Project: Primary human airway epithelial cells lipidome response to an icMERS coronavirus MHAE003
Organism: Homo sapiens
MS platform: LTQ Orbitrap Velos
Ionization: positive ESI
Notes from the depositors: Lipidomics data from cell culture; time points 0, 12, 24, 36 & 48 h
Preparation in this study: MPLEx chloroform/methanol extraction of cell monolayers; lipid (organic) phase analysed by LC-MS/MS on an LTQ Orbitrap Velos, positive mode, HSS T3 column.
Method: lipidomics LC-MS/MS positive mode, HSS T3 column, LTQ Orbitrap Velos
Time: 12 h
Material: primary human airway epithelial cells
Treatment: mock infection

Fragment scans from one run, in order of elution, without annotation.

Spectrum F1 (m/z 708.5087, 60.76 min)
strong (>30%): 184.0728 495.2645 551.3276
medium (5-30%): 124.9999 185.0765 186.0781 338.3128 352.3968 439.2013 607.3875
weak (<5%): 95.0860 109.1015 175.0067 180.9786 266.2849 337.3083 506.5627 595.6064 607.5570 663.4519

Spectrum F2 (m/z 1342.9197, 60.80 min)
strong (>30%): 1053.1335 1283.7583
medium (5-30%): 350.3582 403.4510 549.5308 581.3196 692.7291 695.5358 802.9509 953.1671 986.3990 1051.9974 1096.3556 1103.4951 1136.2617 1205.2485 1231.6064 1265.2755 1285.3038 1293.8314 1307.0276 1326.4537 1327.0857
weak (<5%): 258.3255 441.1428 597.8887 618.0505 1192.7467

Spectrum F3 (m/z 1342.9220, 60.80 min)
strong (>30%): 1052.3772
medium (5-30%): 410.9242 482.6860 492.4343 575.6833 578.0662 596.8729 697.4542 699.8289 731.6675 838.8904 855.3542 863.4792 900.3517 1032.4928 1087.7627 1117.2211 1277.7638
weak (<5%): 298.3459 986.3363

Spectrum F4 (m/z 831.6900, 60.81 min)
strong (>30%): 184.1753 669.9117
medium (5-30%): 646.8769 667.9963 668.9436 773.2233 814.0854
weak (<5%): 633.0696 744.9092 774.0104 776.0752 814.9404

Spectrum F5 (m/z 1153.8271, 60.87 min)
strong (>30%): 569.9459 601.8455 615.6317 668.0513 830.0278 860.9528 882.1265 974.0999 992.1478 1066.2791 1136.2432
medium (5-30%): 333.6763 506.4769 522.5132 525.7212 550.7347 592.6279 618.7198 685.8551 813.0873 833.8997 843.9519 861.9614 916.0405 1023.4874 1042.2505 1048.1486 1096.2859

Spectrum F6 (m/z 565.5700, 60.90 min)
strong (>30%): 282.2786 310.3098
medium (5-30%): 267.2677 281.2946 299.3050 309.3256 327.3363
weak (<5%): 265.2520 565.5660

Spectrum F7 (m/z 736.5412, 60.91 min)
strong (>30%): 294.3145
medium (5-30%): 184.0728 266.2831
weak (<5%): 185.0767

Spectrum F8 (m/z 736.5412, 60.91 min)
strong (>30%): 184.2119 663.6887
medium (5-30%): 295.1907 392.4308 497.7364 582.9382 623.8629 638.8821 663.0342 664.6709 673.9795 676.9675 677.8268 693.6896 701.7158 718.2380 719.0280 719.8806
weak (<5%): 332.6624 452.7147 551.6343 566.8730 612.9874 623.0978 637.8824 678.9778 679.9816 688.7394

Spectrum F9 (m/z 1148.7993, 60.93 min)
strong (>30%): 662.0112 1037.1532 1131.1257
medium (5-30%): 309.3569 365.7178 544.6522 568.8043 570.0206 581.2855 603.7235 605.8817 643.3787 644.9645 661.1359 662.9469 663.6177 743.7288 789.1361 805.1335 938.8007 986.0966 987.2292 1004.2146 1015.1566 1042.1545 1091.4327 1117.4119 1131.9537

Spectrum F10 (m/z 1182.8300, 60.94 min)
strong (>30%): 445.1831 568.9814 595.5396 694.1825 696.8616 748.2446 871.0677 954.9436 1021.2772 1071.4464 1123.2745 1126.0461 1152.3019 1165.2874
medium (5-30%): 457.7888 473.8914 503.5969 578.5519 606.6766 614.9214 631.8341 663.7666 687.9293 722.2195 844.1433 847.0741 859.0399 912.2886

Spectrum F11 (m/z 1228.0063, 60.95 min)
strong (>30%): 759.9355 760.8256 1210.2517
medium (5-30%): 312.6666 468.6718 479.6908 482.5120 507.4720 551.7610 581.9093 592.6766 614.9070 625.6637 639.4349 646.7892 688.8364 793.8923 837.6024 846.1886 914.5729 953.1732 959.9457 1038.0513 1117.4937 1156.2136 1180.5348 1183.3992 1198.2495

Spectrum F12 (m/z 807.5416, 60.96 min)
strong (>30%): 390.3987 391.4005 417.4636 418.4499 789.8738
medium (5-30%): 388.4148 389.4180 392.4382 416.4365 419.4484 627.8821 666.7827 748.8323
weak (<5%): 184.1678 246.9315 420.4844 539.5001 622.8599 627.0142 629.8169 645.8347 665.6743 684.8372 746.9180 748.0249 750.0093 789.1912 791.0330

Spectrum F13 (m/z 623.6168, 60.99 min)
strong (>30%): 282.2781 300.2888 511.2598 567.3240 604.6406 605.6417
medium (5-30%): 214.9237 260.2393 264.2694 265.2550 265.2709 283.2808 283.7622 300.3249 301.2929 389.1988 436.1075 520.6671 535.2748 572.1929

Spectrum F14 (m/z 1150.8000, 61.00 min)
strong (>30%): 432.0385 522.6131 564.6470 576.6618 1133.0341 1142.0490
medium (5-30%): 442.5120 523.6176 538.7438 543.2177 547.9456 560.6263 596.7550 602.0064 614.3054 663.1116 807.0952 883.1760 893.2527 893.8788 1016.7350 1021.2202 1038.3119 1091.4449 1092.4821 1113.4320 1117.3431 1119.3572

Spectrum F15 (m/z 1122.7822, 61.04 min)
strong (>30%): 636.7950 995.2819 1011.2872 1105.2815
medium (5-30%): 337.2691 452.4293 518.4442 520.1424 536.4803 543.5800 562.5154 578.7253 618.2596 643.4268 655.9568 807.1108 810.9813 830.0452 857.5066 907.9570 910.9609 943.1782 982.6049 1038.9453 1046.8485 1064.9857 1087.1747 1092.6440

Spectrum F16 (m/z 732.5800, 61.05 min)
strong (>30%): 364.4114 365.4047 392.4584 393.4387 713.8262
medium (5-30%): 184.1421 366.3871 394.4362 714.8256
weak (<5%): 341.4168 390.3989 391.4746 418.4552 419.4554

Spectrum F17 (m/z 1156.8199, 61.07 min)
strong (>30%): 669.8231 670.9377 831.9700 913.6721 995.0981 1044.2272 1110.3612 1139.2123
medium (5-30%): 260.2891 385.3364 528.5168 556.5939 560.4220 608.6499 650.9380 700.4557 701.3259 719.8660 720.7258 741.0410 787.9139 830.3916 831.0061 832.9386 974.0288 1015.0890 1019.2057 1039.0651

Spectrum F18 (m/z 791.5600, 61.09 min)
strong (>30%): 184.0729
medium (5-30%): 124.9996 185.0765 186.0773

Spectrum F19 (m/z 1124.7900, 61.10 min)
strong (>30%): 522.5809
medium (5-30%): 330.3477 523.7915 538.6058 539.6971 540.6169 546.5231 548.7474 638.9561 657.0496 658.0068 695.0085 755.8789 951.0543 965.9523 971.1904 984.1057 993.2876 1012.2073 1013.1219 1044.7712 1050.8828 1092.9064 1106.4305 1107.2646
weak (<5%): 631.0286 638.1837 698.1691

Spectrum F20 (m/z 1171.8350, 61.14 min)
strong (>30%): 1010.7371
medium (5-30%): 113.0956 117.9640 124.9201 145.0728 163.9560 206.7557 254.8795 268.9107 298.2145 509.9803 977.6499 1009.7369 1037.2653 1052.2417

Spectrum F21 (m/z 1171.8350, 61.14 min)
strong (>30%): 1011.0569
medium (5-30%): 586.7339 668.9259 818.6423 1009.2239 1010.1373 1014.1710 1060.4343 1098.7118 1129.9808 1155.2457
weak (<5%): 365.3205 528.0396 566.6032 585.6180 604.8789 612.4424 618.9823 658.7126 695.0172 732.9442 802.8702 834.9490 854.3063 949.1337 982.7186 989.2076 993.9287

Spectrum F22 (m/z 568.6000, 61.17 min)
strong (>30%): 300.3255 568.6013
medium (5-30%): 267.2678 268.2713
weak (<5%): 97.1011 111.1167 239.2367 266.2839 269.2740 272.2942 284.2945 296.3301 302.3045 312.3261 550.5388 550.6087

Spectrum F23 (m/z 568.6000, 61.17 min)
strong (>30%): 550.7611
medium (5-30%): 269.2833 301.3581 532.7233 549.7926 551.6964
weak (<5%): 240.2767 295.3673 494.7100 513.6575

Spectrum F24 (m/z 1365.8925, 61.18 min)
strong (>30%): 567.9177 568.7853 594.7863 657.8967 763.7180 771.0212 781.3257 799.9601 1030.1427 1090.2769 1165.3317 1204.1069 1207.9069 1226.2745 1236.6887 1254.2070 1274.5270 1290.4485 1308.4930 1315.3601 1334.4138
medium (5-30%): 558.8628 649.3770 702.1203 1045.6626 1116.4850 1331.4237 1348.5023

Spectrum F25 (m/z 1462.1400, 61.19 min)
strong (>30%): 392.4348 730.8381 731.8169 732.7987
medium (5-30%): 339.3210 364.3320 394.4771 589.8177 590.9261 591.7991 954.1140 981.2880 982.1512 983.1365 1321.5328
weak (<5%): 295.7161 340.3823 365.4338 369.2748 571.6960 621.2771 705.3181 714.1409 714.7626 952.6469 955.1418 1278.8383 1443.7222

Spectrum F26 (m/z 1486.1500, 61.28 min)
strong (>30%): 730.8418 756.8682
medium (5-30%): 390.3257 589.8010 615.8762 712.8014 739.0897 755.8719 979.1566 1006.3011 1007.1960
weak (<5%): 614.7410 731.8011 732.7933 740.9797 755.0911 758.1450 977.1495 983.3696 1345.0760 1345.7772 1405.2880

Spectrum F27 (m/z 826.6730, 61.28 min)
strong (>30%): 184.1331 685.8284
medium (5-30%): 185.1522 684.0330 684.8884 750.9540 767.8364 808.9023
weak (<5%): 657.8247 686.9045 713.9481 739.7765 766.9756 768.9073

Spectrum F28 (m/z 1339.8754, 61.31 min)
strong (>30%): 773.0148 775.0382 1119.2831 1211.0652 1322.3589
medium (5-30%): 475.8270 521.6180 633.0005 651.0044 691.7424 713.6285 729.7977 732.8120 734.8190 739.5543 746.5624 762.7511 763.7352 768.7147 774.1632 975.0790 1136.4061 1139.2405 1148.1830 1278.5367 1280.0095 1295.5364 1311.1327

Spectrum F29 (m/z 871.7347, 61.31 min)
strong (>30%): 686.8671
medium (5-30%): 686.0074 759.0001 812.0631 854.1311
weak (<5%): 760.0000 812.9032 813.9922 826.1747 839.9171 853.1189

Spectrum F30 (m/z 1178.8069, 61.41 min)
strong (>30%): 1017.2375
medium (5-30%): 350.3951 523.4579 558.1025 566.8536 571.0594 587.7518 595.1807 674.7816 692.9984 744.9410 788.9619 805.0547 816.6479 859.1166 1016.2168 1066.4308 1067.4500 1118.4095 1134.1472 1161.1547
weak (<5%): 574.6887 604.7448 617.3433 905.3635 924.9633 1063.2435 1151.0831

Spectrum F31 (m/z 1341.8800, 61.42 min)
strong (>30%): 773.9177 774.8502 775.9135
medium (5-30%): 516.7689 520.6867 566.9407 737.6178 746.9742 749.0446 764.9290 772.9468 777.3215 790.0887 850.1483 885.0743 903.2032 907.8582 953.3083 1051.2164 1113.6740 1151.8387 1245.6503 1255.3319 1280.7158 1282.5050 1283.4473 1310.1697 1324.3735

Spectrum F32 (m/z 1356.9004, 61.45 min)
strong (>30%): 788.9720
medium (5-30%): 423.2824 526.1075 570.1833 614.8467 730.8920 743.5469 761.1348 761.9868 762.8398 775.0491 788.2174 789.8986 795.8054 829.0610 1184.2529 1199.4045 1244.8860 1338.5104 1339.3203
weak (<5%): 537.8231 553.7388 585.5377 767.8796 771.3658 948.0665 966.6106 1232.7430

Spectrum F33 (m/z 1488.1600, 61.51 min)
strong (>30%): 730.6832 731.8599 732.8363 756.8055 757.7881 758.8763 1008.1685 1009.2485
medium (5-30%): 368.6792 390.4641 590.8098 591.7710 615.7811 616.8995 617.8865 816.0858 853.6284 953.0747 954.0603 980.1661 1347.6437
weak (<5%): 572.6766 592.3859 686.7875 759.9636 851.0760 955.0135 1375.5135

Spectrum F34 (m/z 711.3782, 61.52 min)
strong (>30%): 340.1735 692.9496 693.9470 694.6115
medium (5-30%): 440.6642 454.7276 552.8439 565.8549 566.7921 577.7588 580.8950 586.8890 587.9262 590.8940 591.8134 594.9596 612.8870 613.8800 651.0492 652.8307 653.8234 654.8274 655.7498 664.8260 665.7753 666.7798 674.9968 675.9114

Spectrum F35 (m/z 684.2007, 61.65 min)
strong (>30%): 221.0840 341.0173 355.0695 359.0281 429.0883
medium (5-30%): 149.0447 167.0552 223.0632 225.0427 239.0945 281.0508 285.0092 299.0613 400.9841 418.9948 475.0027
weak (<5%): 295.1025 342.9968 415.0359

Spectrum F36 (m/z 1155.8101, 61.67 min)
strong (>30%): 419.3614 443.1488 499.5963 517.7038 527.5516 553.5771 596.4125 688.9967 746.1256 761.8181 772.8470 786.2894 836.3152 843.1444 994.1233 1020.2921 1048.5555 1068.4663
medium (5-30%): 392.0544 831.9650 930.7797 1002.3640 1008.2482 1033.7828 1036.1479 1096.3539 1137.7484 1138.4578

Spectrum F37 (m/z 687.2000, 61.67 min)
strong (>30%): 149.0446 221.0839 225.0428 342.0178 343.0149 355.0691 356.0698 357.0671 358.0673 359.0278 360.0281 361.0252 362.0257 430.0885 431.0861 432.0862
medium (5-30%): 167.0550 222.0845 223.0797 226.0430 227.0387 239.0943 240.0950 300.0619 301.0584 341.0171 344.0159 429.0879

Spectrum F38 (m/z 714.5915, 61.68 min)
strong (>30%): 596.8751 597.8362 627.6733 677.9196 695.9211 696.8896
medium (5-30%): 541.7690 551.7382 568.9192 569.8502 573.8214 582.8816 583.7462 615.8575 625.9022 651.9438 654.8092 655.8175 656.9528 657.8546 658.8695 667.8796 668.8811 669.8124 678.9421 679.8566 682.8989 697.8281

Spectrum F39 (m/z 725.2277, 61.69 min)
strong (>30%): 364.3470 668.7820 669.6785 681.7841 706.8727 707.8359
medium (5-30%): 361.4122 390.4181 391.4664 519.6311 577.7150 580.6570 603.7755 608.9615 613.7297 625.7486 627.7890 651.8414 659.9091 661.8882 666.8628 668.1307 677.8586 679.5560 682.7162 689.2406 689.9011
weak (<5%): 451.5459

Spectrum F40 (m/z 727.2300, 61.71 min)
strong (>30%): 364.3615 388.4772 390.4324 596.7711 627.6483 628.7054 708.8651 709.9349
medium (5-30%): 337.3776 365.3887 387.8638 391.4193 392.4593 419.4712 475.5727 585.7468 586.8506 594.7407 595.8727 609.9268 667.9910 668.8690 669.8481 670.7882 683.8296 691.0240 691.9548 711.4573

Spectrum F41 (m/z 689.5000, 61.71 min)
strong (>30%): 577.3793 633.4421
medium (5-30%): 149.0445 221.0838 222.0842 223.0801 225.0428 227.0391 343.0147 344.0148 345.0132 356.0702 357.0667 358.0668 359.0613 360.0304 361.0250 362.0252 363.0225 364.0233 387.2072 431.0856 432.0864 433.0839 434.0854 443.2696 521.3168
weak (<5%): 241.0911

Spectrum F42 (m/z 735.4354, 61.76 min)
strong (>30%): 184.1469 322.1804 593.8108 689.7285 690.7325 718.3789
medium (5-30%): 185.0610 591.8520 592.8083 594.7899 615.8436 637.7839 679.7462 716.9414
weak (<5%): 394.4866 495.5536 549.6136 618.0277 623.2540 671.8411 676.9891 677.8359 678.7922 691.7266 699.9528 719.0587

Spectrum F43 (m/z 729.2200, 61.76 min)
strong (>30%): 339.2886
medium (5-30%): 292.2982 340.2918 365.3040 390.2745 597.6337
weak (<5%): 95.0856 97.1013 102.1278 109.1014 121.1004 134.8975 135.1168 142.9298 184.0728 207.8363 229.8864 247.2418 261.9874 335.7170 337.2707 338.2757 347.7874 366.3042 391.2810 435.4911 612.6067 674.3329

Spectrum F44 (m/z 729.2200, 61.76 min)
strong (>30%): 390.3989
medium (5-30%): 339.3839 340.3986 364.3786 365.3839 391.3987 392.4513 597.8726 612.7906 710.8198 711.8365
weak (<5%): 366.4125 596.9493 598.8226 669.8531 673.7014

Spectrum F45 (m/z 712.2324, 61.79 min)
strong (>30%): 294.3147
medium (5-30%): 266.2834 295.3179 352.3930
weak (<5%): 267.2860 522.5201 608.6319 610.5519 676.6942

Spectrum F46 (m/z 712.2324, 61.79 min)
strong (>30%): 676.9736 677.9314 694.9493 695.8931
medium (5-30%): 266.3168 429.2393 522.8335 526.7490 567.9272 568.8429 581.9126 592.9901 595.9165 596.8983 600.8103 610.8218 624.9651 636.9423 639.0483 653.0688 653.8517 654.7252 655.7930 656.8073 657.7384 666.9264 667.8549 678.9065

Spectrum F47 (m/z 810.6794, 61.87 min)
strong (>30%): 146.9811 184.0727 627.5876 751.5811
medium (5-30%): 207.9968 264.2682 587.6000 605.5468 626.5826
weak (<5%): 108.8837 109.8682 168.9548 193.9904 292.9672 296.6841 385.0413 406.0858 457.5548 466.3788 519.1826 557.2811 621.4459 754.5186

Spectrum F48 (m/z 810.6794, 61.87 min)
strong (>30%): 751.7988 792.9279
medium (5-30%): 630.8305 648.8339 750.8495 754.7582
weak (<5%): 612.8254 627.8742 632.9167 669.8467 698.8534 723.7922 752.6699 793.9055

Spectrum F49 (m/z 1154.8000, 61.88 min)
strong (>30%): 860.1910 966.1251 1129.5514 1137.3649
medium (5-30%): 485.5684 529.7449 536.4976 552.5900 555.5992 566.6062 571.6078 578.0063 584.6697 668.9904 676.3516 768.8765 770.6576 793.5138 795.1776 831.1965 1023.2961 1067.4578 1074.1995 1110.3451 1119.0060 1120.5809 1123.3838 1136.1194

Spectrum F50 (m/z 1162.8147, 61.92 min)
strong (>30%): 659.0876 675.8823 1001.0961 1145.4319 1146.3689
medium (5-30%): 409.6800 498.4706 519.6980 551.5565 559.7074 560.4281 646.9449 656.8331 657.9866 659.8641 675.0975 677.0081 677.8561 737.9541 786.1080 821.2152 982.9377 1006.3220 1050.1880 1051.2168 1103.3307 1131.1764 1144.5045

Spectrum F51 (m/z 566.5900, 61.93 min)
strong (>30%): 267.2676 566.5852
medium (5-30%): 548.5759
weak (<5%): 211.2047 239.2363 266.2542 282.2780 295.2990 296.3305 300.3257 310.3095 537.5791
